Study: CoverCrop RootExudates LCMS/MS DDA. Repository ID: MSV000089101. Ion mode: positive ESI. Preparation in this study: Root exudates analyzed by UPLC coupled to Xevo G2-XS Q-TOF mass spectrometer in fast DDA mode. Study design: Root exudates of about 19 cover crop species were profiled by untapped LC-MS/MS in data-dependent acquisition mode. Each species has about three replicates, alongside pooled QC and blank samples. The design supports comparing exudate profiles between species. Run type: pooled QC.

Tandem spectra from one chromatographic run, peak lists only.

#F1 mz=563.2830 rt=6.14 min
Peak m/z: 111.084, 114.090, 205.125, 221.062, 223.142, 231.140, 256.205, 263.086, 273.179, 305.100, 330.254, 338.113, 348.183, 367.251, 398.108, 434.841, 435.217, 435.251, 435.286, 441.106, 450.025, 451.906, 467.365, 472.831, 488.194, 507.891, 510.191, 516.242, 523.199, 530.298, 530.799, 541.826, 542.292, 545.300, 545.763, 557.333
abundance: 150, 264, 306, 169, 156, 219, 181, 150, 156, 206, 281, 175, 150, 181, 269, 212, 237, 162, 175, 162, 175, 206, 893, 175, 262, 244, 281, 275, 269, 1000, 456, 156, 281, 187, 169, 156

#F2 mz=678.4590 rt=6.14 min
Peak m/z: 166.167, 341.248, 430.449, 473.358, 488.168, 489.164, 491.303, 492.850, 492.882, 508.323, 520.878, 521.872, 522.356, 532.102, 546.370, 546.389, 549.886, 549.915, 549.926, 573.746, 581.268, 605.943, 606.436, 606.935, 606.955, 612.937, 614.461, 614.960, 621.232, 659.465, 669.460, 669.487, 669.963, 669.990, 670.467, 673.127
abundance: 495, 322, 519, 303, 223, 575, 303, 284, 291, 328, 699, 297, 495, 210, 272, 235, 390, 742, 241, 235, 254, 1000, 971, 475, 222, 724, 563, 427, 284, 322, 977, 612, 892, 918, 773, 835

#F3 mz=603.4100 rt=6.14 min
Peak m/z: 70.067, 100.049, 133.097, 158.129, 159.085, 177.115, 184.137, 213.195, 297.960, 371.307, 388.280, 396.247, 409.250, 412.745, 424.362, 424.720, 427.119, 452.852, 459.833, 486.693, 488.372, 489.593, 530.759, 546.745, 557.253, 561.357, 563.137, 581.885, 594.454, 595.460, 595.876, 596.446
abundance: 375, 432, 784, 409, 387, 318, 671, 375, 341, 341, 477, 762, 489, 409, 693, 352, 409, 387, 341, 1000, 387, 682, 534, 341, 353, 375, 671, 375, 341, 352, 580, 387

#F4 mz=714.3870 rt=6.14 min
Peak m/z: 155.068, 173.126, 220.130, 313.143, 325.134, 360.202, 388.744, 415.177, 470.996, 499.243, 510.388, 539.699, 544.183, 552.321, 556.102, 571.258, 600.293, 615.231, 621.056, 631.924, 653.758, 654.458, 656.128, 656.251, 661.055, 679.482, 682.370, 696.215, 705.997, 706.926, 714.387
abundance: 26, 27, 26, 38, 41, 30, 38, 24, 24, 38, 34, 31, 24, 79, 69, 27, 49, 40, 29, 28, 42, 49, 26, 31, 26, 29, 42, 35, 91, 79, 1000

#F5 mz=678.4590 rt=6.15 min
Peak m/z: 196.184, 265.107, 306.281, 337.233, 341.240, 358.201, 387.222, 392.804, 465.317, 492.359, 492.834, 492.870, 493.344, 499.845, 521.361, 549.390, 549.408, 549.905, 558.410, 588.090, 597.948, 605.939, 606.442, 606.943, 612.934, 614.953, 619.959, 622.445, 659.896, 660.291, 660.340, 669.002, 669.465, 669.966, 669.991
abundance: 255, 196, 174, 311, 162, 191, 179, 370, 187, 191, 217, 231, 162, 162, 200, 436, 424, 208, 166, 174, 191, 447, 1000, 294, 285, 174, 166, 170, 238, 226, 208, 289, 285, 238, 175

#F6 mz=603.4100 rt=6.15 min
Peak m/z: 117.059, 124.060, 133.084, 133.091, 143.115, 165.018, 166.076, 177.110, 198.148, 210.146, 223.143, 250.105, 268.212, 275.210, 309.208, 337.225, 348.220, 423.292, 431.328, 457.338, 489.214, 493.424, 514.579, 522.273, 528.071, 536.322, 554.153, 563.208, 583.443, 586.313, 586.335, 589.916, 594.748, 596.767
abundance: 434, 680, 506, 390, 622, 390, 390, 651, 390, 578, 390, 419, 651, 781, 709, 983, 723, 390, 477, 419, 419, 463, 463, 477, 680, 564, 636, 419, 622, 431, 1000, 593, 549, 853

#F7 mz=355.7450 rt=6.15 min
Peak m/z: 97.109, 100.115, 113.113, 114.090, 114.095, 115.100, 125.099, 126.101, 134.107, 135.051, 137.100, 138.094, 138.138, 161.128, 166.126, 185.163, 193.091, 194.157, 195.062, 197.148, 211.098, 213.195, 214.084, 214.198, 225.087, 269.043, 269.067, 273.156, 273.178, 274.156, 299.180, 300.266, 309.198, 315.158, 316.095, 328.232
abundance: 132, 65, 76, 1000, 810, 182, 68, 66, 84, 74, 74, 203, 137, 109, 188, 66, 96, 81, 63, 61, 101, 209, 61, 122, 68, 101, 66, 107, 89, 180, 66, 180, 63, 63, 107, 61

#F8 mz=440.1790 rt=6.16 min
Peak m/z: 69.076, 96.084, 114.093, 115.033, 135.080, 148.122, 155.130, 182.164, 198.062, 204.176, 207.079, 209.154, 214.922, 239.053, 249.112, 258.030, 266.220, 274.708, 295.147, 298.267, 299.112, 310.265, 311.241, 318.205, 329.265, 332.786, 333.272, 353.107, 359.085, 370.332, 374.770, 378.331, 397.314, 398.148, 422.283, 423.234
abundance: 176, 176, 1000, 195, 289, 333, 256, 271, 214, 258, 308, 251, 296, 251, 302, 214, 220, 176, 214, 189, 189, 553, 264, 277, 189, 465, 277, 271, 226, 245, 214, 390, 314, 409, 321, 289

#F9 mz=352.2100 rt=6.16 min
Peak m/z: 95.053, 97.045, 113.018, 121.063, 134.098, 159.093, 161.069, 173.138, 177.178, 179.110, 181.085, 183.079, 187.079, 206.959, 224.074, 224.127, 225.069, 235.171, 237.106, 237.249, 238.180, 243.107, 252.090, 253.138, 254.132, 254.148, 261.196, 270.155, 270.168, 271.145, 271.154, 282.120, 295.192, 335.177, 335.215, 352.213
abundance: 71, 109, 99, 61, 80, 111, 61, 90, 111, 66, 92, 64, 97, 85, 61, 64, 138, 61, 90, 64, 61, 64, 71, 1000, 61, 87, 163, 191, 550, 99, 97, 73, 78, 154, 156, 206

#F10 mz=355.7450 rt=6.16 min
Peak m/z: 68.053, 95.087, 96.091, 100.107, 100.113, 105.073, 112.113, 114.087, 114.092, 114.098, 115.100, 121.069, 121.101, 133.032, 135.119, 149.055, 162.058, 166.123, 192.091, 196.161, 202.131, 213.198, 228.166, 237.183, 239.068, 240.143, 243.164, 265.226, 273.135, 275.015, 277.231, 283.244, 298.223, 329.219, 338.213, 338.239
abundance: 154, 111, 146, 68, 213, 89, 81, 511, 817, 1000, 89, 78, 165, 89, 103, 124, 89, 183, 103, 132, 208, 292, 94, 70, 97, 154, 73, 159, 108, 116, 86, 105, 119, 73, 81, 76

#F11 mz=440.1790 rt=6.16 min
Peak m/z: 110.060, 112.121, 114.090, 114.098, 142.165, 150.036, 154.123, 155.130, 167.117, 179.089, 204.136, 213.199, 220.186, 249.114, 249.204, 257.204, 265.234, 267.225, 267.724, 290.257, 298.148, 308.270, 323.089, 331.120, 336.297, 339.281, 352.791, 358.178, 376.207, 399.184, 399.229, 401.915, 405.311, 422.253, 422.371, 423.209
abundance: 248, 697, 1000, 834, 261, 301, 222, 515, 277, 230, 301, 368, 333, 269, 570, 206, 436, 420, 483, 206, 246, 285, 277, 404, 214, 317, 222, 238, 277, 468, 214, 254, 317, 206, 404, 269

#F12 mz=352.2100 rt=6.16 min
Peak m/z: 67.057, 105.036, 108.085, 123.047, 135.044, 137.060, 147.052, 158.101, 159.050, 171.049, 187.076, 191.111, 194.076, 211.088, 220.162, 221.119, 224.101, 225.192, 239.100, 241.042, 253.139, 254.143, 254.158, 265.113, 270.167, 277.052, 289.188, 293.137, 293.150, 295.150, 311.069, 311.108, 311.137, 321.724, 334.238, 335.224
abundance: 62, 76, 85, 68, 52, 56, 56, 66, 105, 109, 113, 52, 54, 76, 52, 52, 66, 66, 78, 111, 1000, 303, 74, 81, 691, 52, 79, 68, 75, 89, 66, 117, 99, 54, 52, 181

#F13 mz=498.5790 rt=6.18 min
Peak m/z: 113.065, 114.090, 115.093, 124.047, 133.092, 154.087, 170.071, 197.133, 212.107, 219.173, 220.188, 234.159, 240.209, 286.099, 298.274, 311.151, 316.106, 323.094, 342.245, 345.118, 360.133, 368.163, 368.309, 384.201, 417.251, 420.320, 423.350, 439.215, 445.876, 449.997, 491.275
abundance: 365, 365, 375, 385, 337, 308, 279, 279, 317, 529, 279, 394, 644, 356, 1000, 260, 250, 337, 308, 471, 269, 298, 885, 356, 356, 346, 452, 413, 356, 317, 269

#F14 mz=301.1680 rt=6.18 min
Peak m/z: 103.012, 109.108, 113.098, 119.084, 134.102, 136.920, 137.043, 141.067, 145.102, 146.022, 147.123, 153.078, 161.134, 169.094, 173.137, 178.879, 180.055, 192.055, 200.148, 202.093, 202.160, 210.096, 213.149, 214.070, 217.115, 219.120, 219.148, 253.055, 255.078, 261.112, 282.213, 283.112, 284.159, 284.223, 284.240, 286.097
abundance: 362, 466, 345, 379, 345, 466, 845, 362, 500, 414, 397, 397, 414, 345, 345, 414, 466, 345, 535, 500, 449, 414, 345, 345, 552, 362, 362, 466, 362, 449, 362, 776, 483, 362, 1000, 431

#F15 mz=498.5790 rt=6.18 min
Peak m/z: 100.115, 109.033, 114.088, 136.091, 151.084, 159.021, 190.123, 210.178, 229.169, 231.082, 254.213, 267.173, 305.036, 313.125, 319.137, 322.256, 325.204, 331.189, 342.263, 380.215, 381.114, 398.723, 404.119, 416.248, 426.819, 428.300, 440.263, 454.267, 482.113
abundance: 405, 270, 405, 568, 901, 432, 387, 360, 333, 369, 270, 405, 279, 288, 288, 442, 423, 450, 1000, 540, 279, 604, 964, 513, 558, 892, 577, 297, 369

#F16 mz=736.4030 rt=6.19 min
Peak m/z: 196.133, 217.082, 373.007, 381.142, 401.185, 405.484, 482.234, 489.308, 526.136, 552.854, 570.285, 587.915, 617.092, 618.846, 621.887, 625.235, 628.945, 631.451, 646.366, 675.095, 713.800, 719.300, 736.411
abundance: 7, 5, 6, 11, 8, 6, 6, 6, 5, 8, 17, 5, 5, 10, 6, 5, 5, 13, 9, 6, 6, 7, 1000

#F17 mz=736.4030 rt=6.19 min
Peak m/z: 177.115, 223.878, 308.237, 362.194, 367.094, 384.878, 388.701, 420.203, 441.354, 462.163, 474.146, 511.016, 539.805, 544.214, 551.667, 553.800, 569.890, 571.409, 572.159, 589.257, 608.759, 619.267, 631.970, 639.313, 650.184, 662.891, 674.002, 680.694, 693.454, 698.192, 713.981, 718.351, 731.026, 736.412
abundance: 14, 11, 10, 30, 12, 13, 11, 10, 17, 10, 10, 17, 10, 11, 22, 11, 11, 11, 13, 14, 30, 19, 15, 19, 10, 20, 14, 11, 10, 13, 11, 12, 21, 1000

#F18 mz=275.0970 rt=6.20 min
Peak m/z: 84.965, 88.985, 91.051, 91.058, 91.066, 95.035, 102.050, 105.033, 105.073, 111.077, 111.084, 115.053, 115.062, 116.067, 129.065, 131.054, 141.068, 142.079, 143.087, 145.027, 151.073, 155.087, 157.100, 161.067, 168.096, 170.113, 171.082, 173.058, 173.102, 178.078, 181.068, 183.117, 193.101, 201.129, 212.087, 215.118
abundance: 87, 79, 282, 356, 84, 113, 87, 1000, 113, 81, 242, 100, 113, 120, 97, 161, 269, 177, 158, 110, 96, 586, 159, 154, 233, 105, 302, 113, 85, 129, 85, 371, 151, 123, 85, 151

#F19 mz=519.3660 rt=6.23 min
Peak m/z: 83.057, 96.086, 114.095, 131.090, 135.083, 166.124, 183.060, 196.163, 210.149, 211.165, 229.048, 248.068, 266.233, 268.081, 287.125, 289.062, 289.212, 310.918, 326.295, 328.295, 333.786, 341.248, 353.288, 357.209, 363.802, 373.171, 380.270, 383.309, 418.824, 420.780, 423.998, 426.864, 437.021, 453.851, 458.335, 498.229
abundance: 279, 291, 1000, 310, 215, 260, 190, 190, 399, 190, 228, 209, 222, 247, 215, 247, 190, 361, 241, 285, 317, 361, 354, 190, 241, 367, 241, 209, 228, 285, 209, 291, 209, 298, 215, 190

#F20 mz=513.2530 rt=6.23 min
Peak m/z: 98.097, 101.036, 161.082, 169.125, 183.075, 209.108, 212.172, 222.132, 240.163, 307.189, 307.215, 311.101, 320.151, 349.037, 375.160, 385.404, 386.143, 398.258, 398.923, 399.367, 410.141, 414.222, 439.387, 451.242, 454.075, 473.110, 473.316, 484.328, 496.442, 508.805
abundance: 435, 468, 435, 565, 774, 452, 629, 516, 484, 419, 419, 967, 597, 532, 742, 1000, 532, 403, 677, 597, 855, 452, 435, 435, 645, 403, 548, 565, 532, 435

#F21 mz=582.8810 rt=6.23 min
Peak m/z: 114.093, 151.080, 187.138, 200.042, 227.175, 238.068, 277.098, 286.002, 307.097, 329.141, 330.181, 333.140, 376.297, 381.093, 411.988, 433.742, 462.167, 470.320, 475.089, 478.273, 495.113, 504.336, 509.388, 519.372, 524.122, 524.254, 525.889, 542.039, 548.347, 559.760, 564.928, 565.230, 575.836
abundance: 669, 425, 308, 372, 266, 362, 276, 553, 585, 500, 351, 266, 1000, 330, 276, 351, 287, 276, 266, 351, 489, 819, 287, 436, 266, 564, 298, 319, 340, 319, 266, 468, 319

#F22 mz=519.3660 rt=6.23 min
Peak m/z: 100.113, 113.114, 114.092, 114.100, 184.088, 189.104, 196.170, 212.168, 221.130, 228.162, 262.952, 267.128, 282.192, 291.187, 310.920, 333.269, 340.654, 378.311, 381.804, 385.055, 385.159, 397.058, 424.012, 435.346, 437.325, 438.333, 439.363, 462.242, 485.182, 499.345
abundance: 462, 356, 602, 561, 394, 433, 721, 365, 1000, 394, 394, 423, 375, 356, 337, 702, 375, 404, 462, 346, 346, 452, 394, 587, 892, 385, 596, 404, 750, 404

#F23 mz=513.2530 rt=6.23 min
Peak m/z: 109.064, 121.055, 190.084, 190.129, 206.068, 225.165, 227.121, 232.034, 237.137, 269.150, 294.680, 318.112, 337.230, 366.232, 381.328, 388.266, 411.203, 413.827, 414.193, 436.164, 441.829, 446.536, 471.377, 472.042, 496.267, 496.381, 498.553
abundance: 169, 325, 182, 214, 214, 214, 175, 201, 188, 208, 299, 201, 221, 266, 240, 390, 539, 260, 175, 221, 318, 1000, 312, 266, 370, 175, 234

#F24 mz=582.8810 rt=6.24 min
Peak m/z: 277.741, 285.110, 296.092, 297.225, 305.132, 315.004, 337.212, 352.115, 355.257, 369.166, 379.184, 388.213, 447.339, 468.245, 472.355, 477.355, 491.388, 494.773, 501.874, 518.133, 522.267, 534.716, 542.106, 547.388, 548.985, 552.254, 553.326, 566.300, 572.698, 573.312, 573.392
abundance: 769, 359, 359, 462, 359, 859, 346, 410, 462, 372, 680, 359, 1000, 526, 410, 449, 385, 372, 398, 500, 346, 321, 334, 398, 629, 564, 436, 385, 359, 359, 988

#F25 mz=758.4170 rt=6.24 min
Peak m/z: 133.092, 153.055, 201.098, 204.133, 253.134, 263.133, 269.021, 272.100, 321.052, 345.106, 347.123, 407.086, 410.267, 431.064, 434.110, 448.243, 477.209, 503.305, 603.725, 606.177, 610.844, 623.401, 638.408, 643.310, 679.362, 690.691, 696.012, 700.014, 706.692, 710.375, 716.908, 720.175, 723.450, 730.013, 736.528, 758.423
abundance: 11, 20, 11, 14, 9, 11, 15, 24, 9, 9, 22, 12, 12, 12, 12, 9, 13, 10, 9, 9, 9, 9, 12, 20, 18, 9, 18, 11, 20, 11, 9, 9, 19, 14, 10, 1000

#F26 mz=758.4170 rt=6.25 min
Peak m/z: 149.903, 189.002, 232.130, 256.995, 386.178, 421.078, 430.192, 438.239, 473.032, 502.360, 521.939, 531.206, 531.630, 541.107, 544.647, 603.587, 611.324, 612.380, 644.470, 651.357, 686.213, 694.510, 709.531, 713.351, 716.085, 725.002, 729.214, 731.664, 741.329, 758.425
abundance: 15, 26, 15, 14, 15, 14, 18, 14, 21, 21, 15, 14, 20, 13, 16, 13, 43, 19, 13, 16, 15, 16, 16, 18, 14, 15, 42, 35, 14, 1000

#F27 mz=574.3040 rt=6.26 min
Peak m/z: 112.118, 147.121, 152.109, 209.169, 242.142, 295.078, 333.777, 360.799, 371.176, 401.151, 408.227, 413.124, 423.273, 424.323, 426.262, 431.271, 457.138, 465.850, 485.244, 492.137, 509.420, 514.280, 539.163, 553.911, 554.433, 566.177, 566.852
abundance: 810, 345, 393, 536, 333, 333, 393, 572, 703, 464, 357, 357, 381, 583, 476, 1000, 357, 452, 441, 583, 357, 417, 619, 405, 452, 774, 452

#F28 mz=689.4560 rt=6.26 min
Peak m/z: 87.044, 303.105, 370.274, 383.202, 418.152, 482.385, 491.696, 506.781, 539.857, 561.898, 567.128, 573.684, 581.912, 605.972, 610.458, 623.028, 631.416, 632.273, 642.677, 650.731, 654.311, 663.383, 667.990, 672.182, 680.295
abundance: 337, 989, 1000, 281, 416, 337, 303, 730, 337, 348, 315, 303, 494, 595, 607, 315, 382, 371, 438, 315, 337, 315, 303, 405, 371

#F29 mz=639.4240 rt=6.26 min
Peak m/z: 269.144, 292.197, 299.161, 310.164, 311.742, 313.115, 329.750, 353.160, 377.702, 380.776, 390.317, 395.068, 408.202, 418.091, 425.940, 445.998, 461.339, 495.297, 495.376, 523.312, 528.184, 532.696, 536.408, 563.317, 574.219, 599.304, 611.397, 613.205, 618.009, 621.354, 624.455, 637.422
abundance: 412, 500, 795, 485, 383, 515, 1000, 368, 809, 750, 412, 441, 544, 412, 368, 485, 485, 353, 368, 397, 412, 427, 838, 441, 397, 397, 515, 368, 441, 471, 397, 471

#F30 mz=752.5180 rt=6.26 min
Peak m/z: 107.053, 155.080, 172.137, 232.184, 248.143, 276.222, 303.092, 339.129, 359.225, 383.206, 385.723, 426.990, 439.178, 512.322, 534.596, 548.742, 593.214, 622.109, 664.455, 666.851, 669.036, 675.376, 686.699, 688.984, 714.288, 717.246, 723.378, 730.791, 731.049, 738.500, 752.522
abundance: 27, 24, 35, 22, 35, 19, 27, 24, 57, 21, 20, 23, 50, 19, 73, 28, 27, 19, 26, 24, 32, 20, 23, 38, 19, 42, 20, 25, 58, 23, 1000

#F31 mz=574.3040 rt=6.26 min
Peak m/z: 112.120, 132.101, 155.096, 213.205, 216.835, 240.202, 265.110, 265.145, 296.135, 315.116, 333.270, 365.185, 368.283, 385.290, 394.010, 399.290, 403.810, 415.902, 425.203, 435.657, 449.287, 473.262, 473.969, 482.376, 484.154, 496.100, 517.180, 542.276, 563.693
abundance: 791, 477, 433, 463, 403, 552, 671, 732, 418, 552, 477, 501, 702, 1000, 418, 448, 985, 463, 522, 508, 477, 492, 627, 403, 732, 597, 463, 433, 671

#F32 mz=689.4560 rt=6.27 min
Peak m/z: 209.140, 228.165, 229.202, 285.127, 291.187, 301.108, 316.181, 374.265, 402.113, 421.252, 426.199, 432.150, 498.996, 502.995, 506.471, 549.495, 559.605, 572.351, 580.759, 607.241, 623.264, 631.721, 632.282, 632.464, 632.959, 660.511, 660.773, 667.471, 681.396
abundance: 842, 434, 342, 474, 460, 355, 368, 592, 368, 316, 329, 1000, 618, 395, 342, 434, 355, 658, 434, 710, 316, 553, 329, 881, 316, 645, 447, 368, 395

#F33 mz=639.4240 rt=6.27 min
Peak m/z: 184.075, 292.190, 298.146, 305.134, 312.202, 341.256, 370.202, 386.279, 402.155, 443.229, 469.650, 493.246, 495.096, 505.300, 515.235, 530.398, 541.309, 545.265, 561.288, 574.330, 575.976, 594.799, 606.073, 607.225, 618.338, 621.322, 624.575, 634.424
abundance: 859, 551, 346, 346, 500, 475, 833, 385, 487, 513, 359, 808, 397, 577, 397, 731, 359, 385, 705, 654, 397, 346, 397, 346, 1000, 500, 577, 359

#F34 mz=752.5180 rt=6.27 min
Peak m/z: 187.134, 242.216, 268.156, 277.058, 282.174, 359.154, 403.814, 423.022, 474.986, 502.438, 520.316, 557.184, 558.294, 559.392, 592.816, 601.689, 611.923, 613.109, 636.077, 652.147, 671.606, 697.121, 697.328, 703.302, 707.441, 709.298, 723.003, 731.519, 733.123, 734.361, 737.536, 739.919, 745.371, 752.528
abundance: 16, 14, 14, 21, 16, 18, 17, 29, 14, 15, 26, 15, 19, 62, 16, 13, 15, 15, 35, 15, 16, 18, 14, 19, 14, 21, 14, 16, 33, 15, 32, 23, 23, 1000

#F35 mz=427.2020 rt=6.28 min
Peak m/z: 96.083, 107.091, 112.112, 114.099, 128.110, 139.076, 140.147, 142.123, 142.132, 145.105, 150.121, 160.084, 208.039, 211.090, 213.123, 220.111, 224.166, 240.273, 242.208, 242.223, 262.173, 265.180, 268.132, 273.099, 292.118, 293.186, 306.068, 311.150, 312.100, 314.233, 326.301, 328.896, 336.177, 392.329, 400.301, 409.262
abundance: 130, 174, 363, 596, 195, 146, 152, 1000, 504, 146, 130, 211, 141, 743, 363, 315, 136, 136, 407, 667, 141, 493, 136, 141, 152, 179, 152, 136, 184, 249, 141, 206, 206, 146, 141, 141

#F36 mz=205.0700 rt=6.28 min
Peak m/z: 55.055, 69.069, 85.953, 91.017, 94.074, 107.050, 107.077, 123.086, 127.052, 127.059, 128.059, 128.068, 133.027, 134.097, 136.127, 151.117, 164.057, 164.064, 165.075, 176.061, 176.071, 177.073, 178.075, 178.088, 189.067, 189.079, 190.077, 191.075, 191.086, 196.045, 202.078, 202.085, 203.031, 203.090
abundance: 27, 20, 23, 20, 21, 25, 26, 34, 143, 66, 45, 30, 20, 28, 28, 28, 118, 83, 127, 42, 59, 42, 118, 88, 177, 86, 434, 42, 60, 21, 239, 132, 28, 1000

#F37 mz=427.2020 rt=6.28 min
Peak m/z: 110.021, 114.092, 115.099, 142.123, 142.135, 148.117, 161.109, 170.069, 170.990, 183.075, 199.079, 211.091, 222.066, 230.228, 240.108, 240.240, 242.211, 265.180, 265.197, 267.106, 268.138, 282.161, 283.173, 283.190, 283.204, 306.047, 314.197, 345.143, 345.206, 346.247, 363.199, 365.249, 406.341, 407.169, 409.342, 411.194
abundance: 200, 369, 253, 1000, 247, 173, 407, 240, 180, 193, 180, 267, 227, 340, 193, 400, 947, 413, 340, 247, 187, 220, 173, 200, 260, 200, 180, 193, 233, 187, 467, 173, 200, 193, 273, 240

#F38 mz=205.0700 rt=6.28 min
Peak m/z: 77.039, 91.053, 91.058, 104.050, 105.078, 107.078, 108.067, 126.041, 127.055, 127.065, 128.063, 128.069, 131.092, 133.102, 149.028, 151.970, 163.060, 164.058, 165.071, 169.146, 176.064, 176.071, 176.125, 177.065, 178.078, 179.081, 179.091, 187.129, 188.036, 189.063, 189.073, 190.079, 191.078, 202.080, 203.086, 203.115
abundance: 27, 50, 113, 27, 28, 27, 24, 27, 207, 47, 60, 31, 37, 42, 46, 38, 61, 58, 197, 26, 28, 53, 27, 50, 347, 30, 73, 27, 31, 72, 294, 861, 103, 291, 1000, 26

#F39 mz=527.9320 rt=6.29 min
Peak m/z: 114.099, 133.088, 137.148, 212.122, 215.093, 227.133, 248.207, 265.110, 269.102, 269.114, 281.217, 293.195, 305.244, 321.157, 324.104, 349.206, 371.238, 372.180, 396.267, 401.108, 447.190, 483.185, 484.754, 491.826, 500.385, 503.316, 510.400, 511.258
abundance: 471, 839, 989, 345, 356, 356, 402, 437, 379, 494, 701, 322, 563, 1000, 379, 345, 322, 529, 379, 563, 506, 333, 471, 322, 391, 402, 379, 644

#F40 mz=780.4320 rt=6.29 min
Peak m/z: 133.091, 149.089, 314.151, 352.046, 410.138, 417.207, 431.060, 452.205, 468.855, 469.354, 484.588, 499.684, 574.837, 594.203, 619.344, 645.367, 659.104, 695.475, 695.738, 740.391, 743.141, 744.686, 745.251, 762.583, 764.018, 772.053, 772.543, 780.439
abundance: 8, 7, 6, 6, 6, 8, 12, 9, 16, 7, 6, 13, 6, 16, 13, 11, 8, 6, 12, 23, 6, 6, 7, 9, 6, 10, 6, 1000
